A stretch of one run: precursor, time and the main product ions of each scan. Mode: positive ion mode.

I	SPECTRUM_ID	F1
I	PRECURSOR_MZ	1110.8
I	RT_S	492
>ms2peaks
159.0[39],162.9[20],163.0[20],184.9[26],
193.1[32],226.9[100],227.0[30],229.0[28],
294.9[27],363.0[21],369.1[25],430.9[55],
431.0[21],431.9[21],441.5[21],443.3[27],
566.9[25],638.8[23],654.7[31],669.8[23],
678.8[21],681.9[25],685.5[20],686.7[28],
770.8[23],822.8[21],844.7[21],925.5[25]

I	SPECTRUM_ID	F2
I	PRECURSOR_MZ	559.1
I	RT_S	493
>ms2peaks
97.1[33],111.1[45],137.1[61],146.1[43],
153.1[34],159.0[77],163.2[32],175.0[37],
225.0[38],235.1[45],245.1[36],262.0[45],
283.2[36],302.9[32],302.9[36],331.2[35],
357.1[43],361.2[39],370.9[47],389.3[43],
488.3[100],556.4[36],557.3[42],557.4[36],
559.1[85],559.3[44],559.3[33],559.4[47]

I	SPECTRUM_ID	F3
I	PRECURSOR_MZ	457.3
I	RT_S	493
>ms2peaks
85.1[17],121.0[25],123.0[19],144.9[22],
162.9[26],164.7[16],215.1[24],229.9[16],
237.1[28],244.9[24],253.0[26],280.9[16],
282.9[21],293.2[23],391.2[25],393.3[19],
394.4[20],401.3[18],403.3[16],409.2[23],
431.7[17],443.3[17],445.0[7],449.4[15],
455.3[15],455.4[17],457.4[100],457.4[15]

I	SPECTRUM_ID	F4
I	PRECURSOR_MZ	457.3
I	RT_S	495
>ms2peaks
121.0[81],132.0[71],140.1[85],163.1[66],
170.4[54],184.9[56],186.9[53],193.1[66],
215.1[88],221.9[100],230.9[47],249.2[69],
276.2[59],277.1[66],280.9[80],300.9[58],
342.6[51],366.6[76],383.2[44],383.3[61],
389.2[66],397.1[88],401.3[80],438.4[64],
457.2[53],457.2[44],457.3[68],457.3[78]

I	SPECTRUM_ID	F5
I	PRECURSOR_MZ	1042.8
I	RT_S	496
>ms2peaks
86.8[12],128.2[13],137.1[12],159.0[20],
159.0[13],171.1[12],227.0[100],227.0[14],
350.9[12],362.9[41],422.6[17],430.9[48],
487.1[13],498.9[21],515.9[12],558.8[14],
566.9[16],579.8[13],619.5[13],641.6[12],
671.8[16],747.8[12],751.2[13],766.7[12],
856.7[12],1040.8[16],1042.7[12],1042.7[14]

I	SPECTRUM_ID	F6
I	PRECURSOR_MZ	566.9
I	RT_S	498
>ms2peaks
91.0[13],103.7[13],123.0[15],159.0[100],
177.0[10],184.9[10],227.0[78],227.0[13],
227.9[10],230.9[11],231.1[10],244.8[12],
255.7[11],274.2[11],295.5[13],298.9[12],
319.1[13],362.8[10],366.9[10],390.9[11],
461.3[11],496.8[12],531.3[11],533.4[10],
563.4[20],565.4[14],565.4[18],566.7[19]

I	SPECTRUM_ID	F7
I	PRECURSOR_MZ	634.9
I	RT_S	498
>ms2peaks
70.0[17],91.0[17],133.5[18],159.0[100],
193.1[18],209.2[15],227.0[69],228.0[18],
243.1[18],244.3[15],250.3[15],276.1[16],
303.7[17],352.3[16],362.9[15],375.3[18],
447.1[16],447.4[16],502.9[17],573.9[15],
611.4[16],615.1[23],616.6[15],633.1[16],
634.8[21],634.9[15],635.0[17],635.1[17]

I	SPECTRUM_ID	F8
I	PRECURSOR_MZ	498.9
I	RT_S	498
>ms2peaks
95.1[27],96.5[19],144.9[19],159.0[100],
162.9[17],183.1[20],184.9[16],195.0[16],
227.0[19],228.0[16],230.9[18],231.0[20],
244.1[19],256.1[23],269.6[15],310.5[15],
322.9[21],403.2[23],414.0[16],420.8[18],
433.3[18],443.4[19],459.3[19],471.1[17],
495.3[20],496.3[32],496.8[24],497.3[25]

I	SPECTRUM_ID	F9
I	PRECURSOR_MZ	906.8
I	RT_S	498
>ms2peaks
78.9[18],91.0[19],133.0[20],159.0[26],
176.6[19],201.0[19],227.0[100],252.8[18],
294.9[29],295.9[17],319.2[20],331.3[19],
362.9[53],363.9[29],387.2[17],430.9[63],
437.9[21],498.9[19],570.1[18],593.4[19],
701.5[21],772.6[19],796.7[19],796.8[22],
822.7[19],840.7[17],844.7[19],903.7[20]

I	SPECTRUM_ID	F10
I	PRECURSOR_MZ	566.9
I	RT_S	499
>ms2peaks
91.0[15],98.6[12],100.6[10],113.1[10],
151.3[9],159.0[32],161.0[9],197.1[9],
206.1[11],215.1[9],225.0[10],226.9[100],
227.0[9],252.9[9],300.9[11],310.3[8],
415.3[9],419.3[14],426.8[9],430.3[10],
432.3[10],433.7[11],493.1[9],509.8[11],
545.9[11],563.4[10],563.8[14],565.3[8]

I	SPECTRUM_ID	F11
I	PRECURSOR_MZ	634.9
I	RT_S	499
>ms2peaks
46.7[16],88.0[12],147.6[17],154.1[12],
158.8[12],159.0[26],226.9[100],229.0[12],
263.2[15],266.0[12],317.2[13],324.8[13],
362.9[20],375.3[13],418.8[14],450.3[16],
486.8[13],498.4[12],520.3[15],533.4[13],
539.3[16],573.4[12],582.4[15],610.1[16],
631.5[13],631.9[13],633.1[14],634.9[14]

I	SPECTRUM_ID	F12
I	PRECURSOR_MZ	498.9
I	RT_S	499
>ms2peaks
91.0[16],95.1[17],96.7[17],102.7[12],
144.9[22],159.0[100],160.0[16],175.0[16],
175.7[16],184.9[21],217.1[15],227.0[56],
230.9[17],261.1[17],290.9[15],322.9[17],
323.9[14],324.9[16],359.2[15],361.1[17],
371.2[13],411.3[14],490.6[13],496.3[19],
496.4[15],496.8[18],497.2[14],497.3[18]

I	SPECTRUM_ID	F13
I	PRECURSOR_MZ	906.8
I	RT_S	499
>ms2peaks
85.7[10],96.7[10],159.0[18],197.1[10],
202.0[11],227.0[100],230.9[11],235.1[12],
255.0[10],264.9[10],279.7[14],294.9[8],
298.2[11],362.9[26],430.9[44],451.8[9],
467.3[9],472.3[8],498.9[8],537.4[8],
560.9[11],584.4[9],602.8[10],605.7[9],
637.5[9],685.3[9],847.5[8],895.3[9]

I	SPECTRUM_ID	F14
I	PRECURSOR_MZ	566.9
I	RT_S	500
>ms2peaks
123.1[24],139.1[21],159.0[67],160.0[24],
177.0[24],182.3[25],186.1[25],205.1[23],
211.1[20],227.0[100],228.0[24],251.0[24],
277.1[25],301.2[22],333.3[29],345.2[24],
429.3[22],437.2[23],499.4[23],516.8[25],
519.4[21],532.4[30],544.3[32],546.4[26],
564.3[27],564.4[36],565.3[29],567.1[25]

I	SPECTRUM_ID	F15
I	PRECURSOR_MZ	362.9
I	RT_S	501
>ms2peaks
91.0[5],123.1[23],157.1[27],159.0[100],
159.0[8],161.0[14],171.0[25],184.9[29],
229.1[9],229.8[12],230.2[14],263.1[21],
293.1[10],319.2[21],343.1[19],360.4[11],
361.2[20],363.2[23]

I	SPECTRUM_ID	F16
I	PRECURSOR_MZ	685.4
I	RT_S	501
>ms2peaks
135.0[5],157.1[5],159.0[8],192.1[5],
244.6[6],247.1[5],264.1[7],298.9[5],
305.2[5],345.1[5],346.2[6],377.2[5],
394.8[5],405.3[6],427.3[5],458.3[5],
485.7[6],569.9[5],571.4[6],575.5[5],
597.6[6],613.5[5],667.5[5],682.6[5],
683.6[11],685.4[100],685.5[9],685.6[6]

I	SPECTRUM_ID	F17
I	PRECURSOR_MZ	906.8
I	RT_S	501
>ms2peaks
135.0[27],136.2[27],140.1[26],149.1[25],
159.0[56],164.2[30],174.9[26],227.0[100],
227.9[25],276.8[26],294.9[31],295.0[26],
301.2[29],362.9[76],366.9[27],430.9[32],
431.0[30],460.8[27],475.3[25],490.0[28],
507.3[29],516.4[29],531.4[26],608.4[25],
697.4[31],774.4[27],783.0[25],787.4[29]

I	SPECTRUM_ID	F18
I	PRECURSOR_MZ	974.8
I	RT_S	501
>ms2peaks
45.6[25],124.5[27],159.0[26],198.1[29],
216.9[23],226.9[100],243.9[26],261.0[23],
293.2[24],301.2[38],309.1[31],362.9[35],
427.3[24],430.9[83],431.3[28],437.3[24],
481.2[28],499.4[25],544.4[23],568.4[24],
587.4[24],625.6[24],642.6[28],691.6[25],
736.9[25],763.0[28],972.6[24],974.9[26]

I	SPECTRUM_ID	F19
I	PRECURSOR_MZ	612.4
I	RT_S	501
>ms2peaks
115.1[23],136.0[25],139.0[25],190.2[25],
223.1[24],240.1[24],256.1[29],270.0[25],
279.2[24],365.2[24],367.1[23],370.2[31],
416.4[24],427.8[23],463.3[25],467.3[28],
487.4[24],509.2[24],519.3[26],547.4[22],
573.3[25],596.6[33],609.3[33],609.7[28],
610.0[25],610.4[40],612.4[100],612.5[32]

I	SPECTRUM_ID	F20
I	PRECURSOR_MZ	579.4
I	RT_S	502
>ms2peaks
54.2[19],123.1[15],135.1[16],183.1[20],
199.1[15],233.1[15],265.1[16],301.2[100],
302.2[35],309.1[19],321.2[15],363.1[17],
377.2[15],382.3[19],390.3[19],402.2[17],
425.2[18],445.3[19],460.5[18],461.3[16],
490.2[19],518.1[17],534.3[16],534.4[17],
577.4[27],577.4[19],579.5[19],579.5[18]

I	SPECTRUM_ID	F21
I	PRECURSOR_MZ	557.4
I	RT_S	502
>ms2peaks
46.7[6],123.1[6],133.1[6],143.3[6],
157.0[5],158.1[5],183.1[6],217.1[6],
243.1[6],293.1[6],301.2[100],302.2[18],
303.3[6],315.2[6],347.3[6],395.2[7],
435.2[7],458.6[5],471.4[6],498.4[5],
504.7[5],555.4[5],555.4[7],557.4[13],
557.4[8],557.4[6],557.5[21],557.8[8]

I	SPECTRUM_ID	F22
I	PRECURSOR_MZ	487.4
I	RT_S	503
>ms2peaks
143.1[30],151.1[41],159.0[25],179.1[32],
213.1[40],219.1[30],222.1[37],235.2[37],
246.1[23],293.1[31],333.3[30],335.2[27],
345.7[31],359.2[22],364.1[25],371.2[24],
373.3[30],417.3[25],420.3[24],428.3[27],
429.3[24],431.4[29],444.3[26],471.3[25],
485.4[34],485.4[23],487.3[51],487.4[100]

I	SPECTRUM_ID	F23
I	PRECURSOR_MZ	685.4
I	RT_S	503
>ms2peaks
107.1[5],112.6[5],135.0[5],150.1[5],
159.0[5],175.1[5],221.1[5],233.2[6],
253.0[5],334.1[5],335.2[5],358.2[5],
372.2[5],404.4[5],464.6[5],524.4[5],
543.8[5],584.4[7],612.4[5],631.4[7],
643.3[7],681.1[5],683.4[5],683.6[6],
683.6[8],683.7[5],685.3[5],685.4[100]

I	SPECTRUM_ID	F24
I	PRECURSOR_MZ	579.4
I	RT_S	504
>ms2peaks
123.0[23],253.2[28],285.2[23],299.8[25],
301.2[100],302.2[31],309.2[26],320.2[21],
321.2[25],330.9[23],360.1[22],365.3[21],
399.3[22],445.0[22],454.1[37],456.9[24],
491.2[27],512.2[30],547.8[33],558.0[30],
576.3[27],576.4[49],577.4[56],577.4[49],
577.5[24],579.4[43],579.4[25],579.5[24]

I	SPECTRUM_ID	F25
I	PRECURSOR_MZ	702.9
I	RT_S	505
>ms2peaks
51.3[8],91.0[12],97.8[9],117.1[8],
118.1[9],125.6[9],133.6[9],149.6[8],
159.0[77],221.7[11],227.0[100],227.0[8],
227.9[8],230.9[7],242.0[7],244.9[7],
275.2[8],295.0[12],301.2[8],319.2[8],
404.8[7],456.4[7],461.3[7],473.4[9],
563.4[9],570.2[8],612.1[7],632.1[8]

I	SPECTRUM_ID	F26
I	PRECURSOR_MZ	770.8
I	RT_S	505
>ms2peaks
54.1[9],56.4[11],119.0[10],144.9[10],
159.0[49],191.0[10],221.7[10],226.9[100],
228.0[21],294.9[17],298.9[10],301.2[12],
362.9[21],366.9[10],383.3[10],430.9[9],
455.2[11],490.9[9],501.4[10],516.5[9],
593.9[11],627.1[9],691.8[11],707.6[9],
710.6[10],710.7[9],724.6[10],768.5[11]

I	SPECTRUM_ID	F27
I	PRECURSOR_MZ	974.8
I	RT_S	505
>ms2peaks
94.8[15],146.7[15],159.0[40],176.1[15],
177.0[20],223.0[16],227.0[100],228.0[16],
234.9[22],249.6[17],261.1[14],273.1[14],
284.5[14],301.2[14],315.9[14],320.9[17],
362.9[29],369.1[19],430.9[31],431.9[21],
479.3[14],498.9[16],576.8[16],609.8[15],
700.4[13],706.4[14],870.7[14],971.2[16]

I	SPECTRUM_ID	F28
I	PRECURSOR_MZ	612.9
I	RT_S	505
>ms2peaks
86.8[47],115.9[25],123.0[31],131.7[26],
141.0[25],160.9[33],162.9[29],190.1[31],
221.1[29],231.9[28],235.2[34],251.2[28],
265.0[28],298.9[25],301.2[25],332.2[31],
366.8[26],388.4[34],431.2[26],499.4[32],
554.3[25],573.3[25],588.8[26],610.3[33],
610.9[28],611.4[26],612.5[28],612.9[100]

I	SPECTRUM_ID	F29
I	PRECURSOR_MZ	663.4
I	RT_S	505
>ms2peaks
153.1[30],174.0[35],199.0[37],199.1[28],
216.3[41],227.0[58],244.9[33],252.9[28],
287.1[28],298.9[31],305.2[32],309.3[29],
327.1[81],371.2[29],383.1[33],384.2[32],
439.2[47],457.2[29],548.8[32],594.5[38],
630.4[29],660.3[49],661.3[32],661.5[100],
661.8[28],661.9[35],663.3[29],663.8[35]

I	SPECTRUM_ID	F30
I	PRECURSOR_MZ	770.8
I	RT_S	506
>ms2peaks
60.3[10],91.0[9],91.0[12],119.4[8],
135.1[10],159.0[48],159.0[9],168.0[8],
227.0[100],228.0[8],229.0[8],263.1[8],
294.9[11],308.9[9],362.9[30],407.0[8],
430.9[13],520.8[8],551.4[8],563.4[9],
580.4[8],637.6[8],652.4[8],709.5[8],
711.5[9],720.0[8],767.6[9],768.6[8]

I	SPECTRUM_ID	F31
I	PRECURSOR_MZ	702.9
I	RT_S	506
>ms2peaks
52.5[9],56.8[11],66.9[9],91.0[11],
121.1[14],131.1[9],159.0[23],184.9[9],
197.1[9],216.0[10],227.0[100],257.6[11],
274.6[11],301.1[10],307.1[11],311.3[10],
321.2[12],351.2[10],362.9[25],372.3[12],
569.1[13],569.4[9],588.5[10],643.6[9],
680.5[9],684.2[10],700.0[12],703.1[9]

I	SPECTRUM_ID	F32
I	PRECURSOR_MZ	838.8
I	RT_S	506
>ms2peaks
60.3[10],131.6[12],142.8[11],157.0[10],
158.9[10],159.0[56],170.3[10],172.9[11],
227.0[100],228.0[17],243.9[12],272.2[9],
277.2[10],294.9[11],315.2[10],331.2[15],
362.9[22],363.9[10],430.9[20],431.9[11],
473.4[9],601.4[11],657.1[11],704.5[9],
772.8[10],783.4[10],810.8[10],835.6[10]

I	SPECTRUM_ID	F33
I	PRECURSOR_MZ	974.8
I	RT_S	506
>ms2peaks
56.7[10],68.3[9],94.1[10],135.5[13],
159.0[22],166.8[9],175.1[11],227.0[100],
228.0[11],232.9[10],246.2[10],301.2[10],
309.1[15],329.0[9],362.9[25],363.1[9],
363.9[11],425.3[9],430.9[32],484.8[12],
498.9[20],507.0[13],559.4[11],566.9[10],
675.8[10],867.8[11],910.6[10],974.7[10]

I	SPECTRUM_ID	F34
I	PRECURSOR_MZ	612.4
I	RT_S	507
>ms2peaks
108.9[15],119.0[18],135.0[21],144.9[14],
180.1[18],201.1[18],261.1[18],271.8[14],
298.9[14],335.5[16],371.2[15],377.3[19],
388.9[14],458.3[14],481.3[17],524.2[16],
543.8[14],573.3[23],575.9[15],590.7[15],
591.7[15],609.8[21],609.9[15],610.1[17],
610.4[17],612.4[16],612.4[100],612.5[42]

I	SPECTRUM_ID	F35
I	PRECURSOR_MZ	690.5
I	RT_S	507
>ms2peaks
101.1[41],107.1[47],133.4[37],208.9[43],
227.0[100],252.9[41],270.1[46],277.1[46],
285.0[37],299.2[36],307.2[34],424.8[54],
437.2[35],462.8[38],489.3[43],578.4[36],
623.5[65],667.5[37],668.4[43],669.4[38],
670.1[42],687.1[50],687.4[70],687.4[59],
687.9[41],688.5[54],688.6[56],690.5[80]

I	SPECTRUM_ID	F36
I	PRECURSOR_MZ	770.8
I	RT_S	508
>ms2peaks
50.5[13],62.1[11],69.6[12],85.8[12],
89.7[10],92.5[12],109.5[10],127.1[12],
149.1[10],159.0[28],176.6[11],227.0[100],
263.2[11],312.9[11],419.2[10],440.2[13],
552.3[14],621.8[12],729.5[11],733.5[15],
736.5[10],737.6[10],739.0[13],745.2[12],
750.5[12],767.6[15],767.7[14],768.8[10]

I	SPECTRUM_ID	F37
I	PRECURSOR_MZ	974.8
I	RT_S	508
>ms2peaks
219.3[9],221.1[9],223.1[10],227.0[100],
227.0[9],237.1[17],256.7[13],288.1[9],
291.2[9],294.9[17],296.1[14],298.9[12],
301.2[10],333.2[9],348.3[9],362.9[17],
366.9[12],371.2[10],405.2[10],412.2[12],
430.9[41],493.6[9],498.9[26],503.2[9],
619.5[9],640.8[13],704.3[10],706.8[9]

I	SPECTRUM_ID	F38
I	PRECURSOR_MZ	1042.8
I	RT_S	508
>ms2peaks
51.4[12],72.8[13],135.0[11],159.0[21],
159.0[12],227.0[100],228.0[10],252.1[15],
265.1[11],281.0[14],362.9[12],362.9[64],
363.9[14],383.2[11],405.2[10],430.9[24],
431.9[10],456.9[11],464.9[12],481.3[11],
498.2[10],498.9[24],566.9[15],566.9[11],
595.8[12],643.6[11],693.4[12],702.9[10]

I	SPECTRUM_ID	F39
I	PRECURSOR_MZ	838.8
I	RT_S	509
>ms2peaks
135.0[12],159.0[57],184.5[12],197.1[11],
219.1[12],223.2[13],226.9[100],228.0[11],
229.0[10],286.2[11],290.0[15],294.9[21],
301.2[12],362.8[14],362.9[51],375.3[15],
430.9[28],469.3[12],477.0[12],552.3[13],
728.6[13],762.8[11],807.5[14],823.4[13],
835.5[13],836.5[13],836.6[13],838.6[16]

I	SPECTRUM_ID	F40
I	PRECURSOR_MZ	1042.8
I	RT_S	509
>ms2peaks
152.8[15],159.0[54],193.8[19],217.1[16],
227.0[100],228.0[18],228.9[15],288.2[18],
294.9[19],295.0[14],305.1[20],338.1[14],
362.9[27],371.2[21],425.0[14],430.9[42],
498.9[27],499.9[15],500.9[14],532.5[14],
606.8[15],666.5[13],675.3[13],716.6[18],
770.3[16],837.9[14],840.3[15],1008.0[15]

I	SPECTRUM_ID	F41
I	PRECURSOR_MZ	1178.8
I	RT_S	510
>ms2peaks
75.5[32],135.0[36],159.0[75],195.3[39],
227.0[83],294.9[40],362.9[100],371.2[37],
390.2[36],419.3[37],430.9[52],430.9[48],
431.9[43],453.3[35],455.4[40],458.8[33],
481.3[37],498.9[63],566.9[46],604.4[35],
629.3[33],642.1[34],692.6[35],695.9[33],
834.0[39],850.0[38],869.5[33],1092.1[54]

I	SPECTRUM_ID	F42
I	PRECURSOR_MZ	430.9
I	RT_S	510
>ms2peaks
79.9[30],100.5[34],111.8[19],129.3[27],
156.9[24],159.0[100],160.0[29],184.9[38],
207.1[33],213.0[22],227.0[37],261.1[28],
300.9[27],311.3[27],311.8[13],312.3[27],
324.1[29],331.3[13],363.2[26],369.3[27],
375.2[35],416.2[42],416.2[8],428.3[29],
429.3[53],431.0[9],431.2[34],431.3[30]

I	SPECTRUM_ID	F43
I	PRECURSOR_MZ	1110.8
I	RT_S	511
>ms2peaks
135.0[28],159.0[22],160.0[22],208.7[21],
227.0[100],227.0[25],232.9[22],263.6[33],
269.0[19],294.9[42],335.2[19],354.3[24],
362.9[52],364.9[21],419.3[23],430.9[35],
498.9[43],516.8[19],566.9[30],566.9[20],
634.9[21],648.5[19],702.9[19],778.2[29],
805.8[20],850.0[21],971.6[20],1043.3[19]

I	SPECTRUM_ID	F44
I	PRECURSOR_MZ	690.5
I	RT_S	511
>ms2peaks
105.8[18],123.0[21],129.4[21],180.5[18],
227.0[18],250.9[17],263.1[18],263.2[15],
277.2[18],281.0[16],287.2[16],298.9[16],
313.3[15],374.0[22],375.3[17],393.2[15],
425.4[21],445.2[18],485.4[15],557.5[15],
629.6[20],645.1[17],655.4[17],664.4[19],
673.4[20],687.4[18],687.6[23],690.5[100]

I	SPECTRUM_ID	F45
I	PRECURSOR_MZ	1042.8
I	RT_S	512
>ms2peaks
54.1[26],159.0[47],175.1[24],185.3[20],
206.1[21],208.0[19],214.5[21],215.0[25],
226.1[22],226.9[100],252.9[20],263.1[21],
294.9[21],362.9[83],363.0[36],383.3[22],
430.9[79],437.2[21],461.4[24],482.8[22],
498.9[24],566.9[30],640.2[19],695.5[18],
706.5[30],941.5[25],1039.3[20],1040.3[18]

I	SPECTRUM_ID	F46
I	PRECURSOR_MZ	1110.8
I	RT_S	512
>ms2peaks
159.0[31],160.4[13],169.2[19],181.1[21],
227.0[100],242.9[22],294.9[36],301.2[15],
324.3[15],348.0[16],362.9[30],363.9[14],
366.5[14],373.3[13],430.9[24],431.9[14],
445.4[14],446.9[13],449.4[19],478.2[13],
498.9[18],499.9[15],566.9[26],589.9[14],
634.9[16],724.0[16],731.8[19],757.7[17]

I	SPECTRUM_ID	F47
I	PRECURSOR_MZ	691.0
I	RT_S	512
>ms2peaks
136.0[52],159.0[100],160.0[54],200.9[41],
230.9[41],259.5[46],333.3[41],347.3[43],
370.9[43],371.2[47],383.9[44],448.8[60],
498.5[45],522.2[42],558.4[49],590.0[47],
656.9[41],661.4[48],670.6[43],670.7[44],
674.7[48],687.1[63],687.4[78],687.8[48],
688.4[77],690.6[45],690.8[44],691.0[87]

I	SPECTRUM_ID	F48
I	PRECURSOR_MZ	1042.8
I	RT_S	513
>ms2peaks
133.5[38],134.5[33],176.0[35],200.2[29],
210.6[29],227.0[100],271.2[28],294.9[47],
295.0[30],362.9[85],369.2[43],379.2[30],
381.1[29],382.3[31],429.2[35],430.9[99],
432.9[45],434.9[34],479.0[28],498.9[72],
501.4[27],566.9[75],685.4[41],685.5[61],
709.6[29],733.5[27],806.5[27],810.9[33]

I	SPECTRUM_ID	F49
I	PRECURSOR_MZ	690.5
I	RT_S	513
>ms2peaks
128.9[30],159.0[33],168.0[31],176.0[29],
213.3[36],311.2[35],318.2[32],327.1[31],
331.2[29],334.2[36],469.2[35],506.9[29],
563.4[30],598.3[32],608.4[29],615.4[29],
615.4[29],649.0[32],651.7[29],658.4[32],
684.4[30],686.4[32],687.4[52],687.6[37],
688.4[43],688.5[30],690.5[100],690.5[64]

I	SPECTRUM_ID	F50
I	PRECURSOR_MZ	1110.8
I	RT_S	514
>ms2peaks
90.5[17],91.0[17],108.0[28],133.0[22],
149.8[21],150.0[16],159.0[49],227.0[100],
254.0[18],294.9[18],344.2[16],357.2[17],
362.9[50],378.9[17],430.9[44],443.1[18],
445.4[16],449.3[17],501.3[16],535.4[16],
566.9[37],657.4[17],703.0[18],722.9[18],
806.2[22],849.2[17],918.8[17],1107.7[20]

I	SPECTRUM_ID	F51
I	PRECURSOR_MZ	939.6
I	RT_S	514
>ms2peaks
57.6[27],80.9[21],82.7[24],151.2[28],
155.1[27],159.0[61],189.1[26],211.3[24],
227.0[29],271.0[23],275.8[27],277.1[31],
279.1[24],301.1[23],327.2[25],343.2[27],
362.9[44],405.3[24],420.9[22],430.9[46],
469.3[35],479.3[23],609.3[26],633.4[24],
669.3[26],714.8[24],937.7[26],939.6[100]

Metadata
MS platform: maXis
Study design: Fractions of extracts from 39 marine-derived actinomycete bacterial strains were analysed by LC-MS for natural product discovery. Solvent blanks are interspersed between samples. No experimental comparison is designed.
Sample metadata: run type: blank
Title: ICBG Stuffs Upload
Keywords: proteomics
